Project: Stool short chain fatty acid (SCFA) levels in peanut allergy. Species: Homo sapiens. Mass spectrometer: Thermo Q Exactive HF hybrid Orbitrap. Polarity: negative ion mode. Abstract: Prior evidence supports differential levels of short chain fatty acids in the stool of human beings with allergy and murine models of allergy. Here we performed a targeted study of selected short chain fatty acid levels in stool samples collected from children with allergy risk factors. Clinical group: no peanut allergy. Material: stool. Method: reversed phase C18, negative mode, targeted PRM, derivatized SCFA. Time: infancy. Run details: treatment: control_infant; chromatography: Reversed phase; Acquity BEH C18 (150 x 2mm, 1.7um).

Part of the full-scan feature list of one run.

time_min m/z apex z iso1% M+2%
5.20 264.0760 4.6e4 - - -
5.20 361.0462 3.1e4 - - -
5.21 331.0661 3.2e5 1 15 -
5.21 326.0743 1.2e5 1 13 -
5.21 399.0535 8.6e4 1 17 -
5.21 360.9775 5.2e4 1 15 67
5.21 393.0368 4.1e4 1 20 -
5.21 361.0557 3.4e4 - - -
5.21 359.9694 3.8e4 - - -
5.22 361.9672 2.8e4 - - -
5.28 468.0873 6.3e4 1 19 -
5.28 308.0525 4.4e5 1 14 1
5.28 400.0999 2.5e5 1 16 3
5.33 326.0631 4.7e5 1 13 2
5.33 394.0505 6.5e4 1 14 -
5.36 312.0475 3.8e4 - - -
5.36 302.0186 2.7e4 - - -
5.36 266.0419 2.5e5 1 12 -
5.45 294.1098 8.7e5 1 14 -
5.45 340.1151 3.7e5 1 16 2
5.45 357.1055 1.5e5 1 15 -
5.45 408.1027 7.5e4 1 16 -
5.45 362.0973 5.9e4 1 17 -
5.46 330.0864 1.5e5 1 15 31
5.47 421.1845 1.4e5 1 21 -
5.49 287.0635 4.9e4 1 15 -
5.50 260.0444 2.8e4 - - -
5.50 224.0674 7.6e5 1 10 1
5.50 292.0553 4.0e4 1 15 -
5.51 320.9584 2.7e4 - - -
5.54 394.0506 7.0e4 1 16 -
5.55 326.0631 5.2e5 1 13 2
5.55 266.0420 3.9e4 1 17 -
5.56 276.9321 3.4e4 - - -
5.57 180.0408 7.6e5 1 8 -
5.57 243.0370 4.4e4 - - -
5.57 216.0178 2.9e4 - - -
5.59 238.0831 9.5e4 1 14 -
5.61 252.0625 3.7e4 - - -
5.69 197.0261 5.3e4 - - -
5.70 196.0693 7.0e4 - - -
5.70 173.0812 4.2e4 - - -
5.71 197.1224 3.0e4 - - -
5.73 194.1041 7.9e4 - - -
5.73 295.9643 9.1e4 - - -
5.73 215.0093 8.4e4 - - -
5.74 153.0518 4.9e4 - - -
5.75 293.9667 1.4e5 - - -
5.75 194.0073 1.0e5 - - -
5.75 295.0433 5.4e4 - - -
5.75 287.1077 4.9e4 - - -
5.75 197.0752 3.4e7 1 9 1
5.75 233.0523 2.7e6 1 9 33
5.75 341.9983 1.1e5 1 12 -
5.75 428.1170 7.2e4 - - -
5.75 431.1359 5.8e4 1 29 35
5.75 294.9743 5.5e4 - - -
5.75 331.9698 3.7e4 - - -
5.75 299.0011 3.6e4 - - -
5.75 296.9722 3.6e4 - - -
5.76 198.0725 3.5e5 1 9 -
5.76 409.9860 1.5e5 - - -
5.76 154.0692 4.5e4 - - -
5.76 244.0845 2.7e4 - - -
5.76 260.0716 6.5e5 1 9 -
5.76 196.0691 3.3e5 - - -
5.76 265.0634 1.4e5 - - -
5.76 295.0527 1.2e5 - - -
5.76 395.1592 9.4e4 1 20 -
5.76 178.0250 6.2e4 - - -
5.76 153.0518 6.0e4 - - -
5.76 291.9557 3.4e4 - - -
5.76 321.9410 2.7e4 - - -
5.76 328.9510 2.7e4 - - -
5.76 232.0460 2.6e4 - - -
5.77 234.0494 3.3e4 - - -
5.77 257.0527 4.1e5 1 11 -
5.77 151.0503 5.5e4 - - -
5.77 292.0247 3.0e4 - - -
5.78 230.0335 1.8e6 1 9 32
5.78 243.0812 2.9e5 - - -
5.78 392.1406 1.2e5 1 26 -
5.78 194.0566 2.4e7 1 9 1
5.78 197.0264 2.6e5 1 9 -
5.78 262.0445 1.1e5 - - -
5.78 311.0690 9.1e4 - - -
5.78 308.0500 7.4e4 - - -
5.78 292.0341 7.1e4 - - -
5.78 338.9795 6.9e4 - - -
5.78 154.9273 6.1e4 - - -
5.78 389.1219 5.3e4 - - -
5.78 327.1391 4.3e4 - - -
5.78 159.0653 4.1e4 - - -
5.78 227.0381 3.7e4 - - -
5.78 430.1144 3.0e4 - - -
5.78 425.0987 3.0e4 1 35 -
5.79 195.0537 2.5e5 1 10 -
5.79 240.0624 1.8e5 1 11 -
5.79 238.9314 1.1e5 - - -
5.79 152.0455 8.6e4 - - -
5.79 300.9320 3.9e4 - - -
5.79 295.9823 3.5e4 - - -
5.79 233.0340 5.6e4 - - -
5.79 284.0888 2.9e4 - - -
5.80 406.9671 1.0e5 - - -
5.80 219.0870 2.7e4 - - -
5.80 290.9478 1.1e5 1 15 57
5.81 164.9466 1.7e5 - - -
5.82 170.9435 1.1e5 - - -
5.82 206.9722 1.6e5 - - -
5.82 178.8147 2.7e4 - - -
5.83 164.9264 1.8e5 - - -
5.83 356.1101 3.8e4 - - -
5.84 240.9285 4.9e4 - - -
5.84 296.0888 3.0e4 - - -
5.86 232.9348 3.9e4 - - -
5.88 305.0641 2.8e4 - - -
5.90 164.9264 1.8e5 - - -
5.93 207.8363 4.5e4 - - -
5.94 463.1951 3.8e4 1 21 -
5.96 468.0873 1.1e5 1 16 -
5.96 376.0400 7.5e4 1 15 -
5.96 205.8392 4.7e4 - - -
5.96 463.0959 3.6e4 - - -
5.96 308.0525 1.3e6 1 13 1
5.96 400.0999 4.9e5 1 17 2
5.96 248.0312 1.7e5 1 11 -
5.96 354.0581 8.4e4 1 13 -
5.96 436.0767 4.7e4 1 19 37
5.97 215.0094 5.3e4 - - -
6.02 293.1257 2.8e4 - - -
6.10 215.0094 6.1e4 - - -
6.12 217.8652 2.9e4 - - -
6.13 233.9535 1.8e5 1 7 9
6.15 368.0737 6.4e5 1 15 -
6.15 308.0526 4.4e4 1 15 -
6.15 436.0612 8.0e4 1 17 -
6.15 353.1469 3.2e4 - - -
6.17 215.0094 5.2e4 - - -
6.17 154.0136 7.8e4 1 9 -
6.20 321.1140 5.2e4 1 16 -
6.20 419.0128 4.7e4 1 16 73
6.22 171.0655 7.1e4 - - -
6.26 257.0680 7.3e4 1 14 -
6.37 173.0812 5.1e4 - - -
6.38 192.9283 1.0e5 - - -
6.47 285.0803 2.6e4 - - -
6.51 264.0627 6.2e4 1 15 -
6.57 215.0094 4.4e4 - - -
6.63 238.0831 4.8e4 1 10 -
6.64 337.1155 5.9e4 1 19 -
6.67 209.0790 2.7e4 - - -
6.69 302.0782 3.6e4 1 18 -
6.69 187.0969 1.5e5 - - -
6.75 215.0094 4.6e4 - - -
6.80 408.0663 1.9e5 1 16 -
6.80 248.0312 1.6e5 1 11 -
6.80 280.0575 5.5e4 1 16 -
6.80 376.0400 4.9e4 1 14 -
6.80 398.0374 3.4e4 1 15 33
6.80 436.9695 2.8e4 - - -
6.80 340.0786 1.3e6 1 14 2
6.80 308.0525 7.2e5 1 13 1
6.80 403.0745 5.4e4 1 14 -
6.80 476.0537 4.0e4 - - -
6.86 252.0625 2.2e5 1 11 -
6.87 206.0567 6.5e4 1 10 -
6.88 229.1078 4.4e4 - - -
6.89 227.0921 1.0e5 - - -
6.90 190.9278 1.3e5 - - -
6.91 309.9948 1.9e5 - - -
6.91 311.0028 5.1e4 - - -
6.91 325.1174 3.5e4 - - -
6.91 327.0971 1.1e5 1 16 -
6.91 311.0717 5.5e4 - - -
6.91 170.0975 3.0e4 - - -
6.92 276.0997 9.2e5 1 11 -
6.92 214.1008 5.1e5 1 9 -
6.92 426.0144 1.6e5 1 16 -
6.92 311.9927 1.3e5 - - -
6.92 164.9467 1.2e5 - - -
6.92 347.9979 3.9e4 - - -
6.92 320.0236 3.3e4 - - -
6.92 337.9692 3.0e4 - - -
6.93 213.1035 4.9e7 1 10 1
6.93 249.0807 4.2e6 1 9 33
6.93 259.1096 3.8e5 1 14 -
6.93 281.0916 2.3e5 1 10 -
6.93 463.1926 1.6e5 1 18 30
6.93 358.0267 1.2e5 1 11 -
6.93 238.9314 1.1e5 - - -
6.93 303.1359 4.7e4 - - -
6.93 197.1087 3.2e4 - - -
6.93 427.2156 2.5e5 1 19 -
6.93 311.0811 1.1e5 1 14 -
6.93 315.0294 5.0e4 - - -
6.93 343.1672 4.1e4 - - -
6.93 313.0006 3.8e4 - - -
6.93 313.9902 2.9e4 - - -
6.94 248.0745 1.2e5 - - -
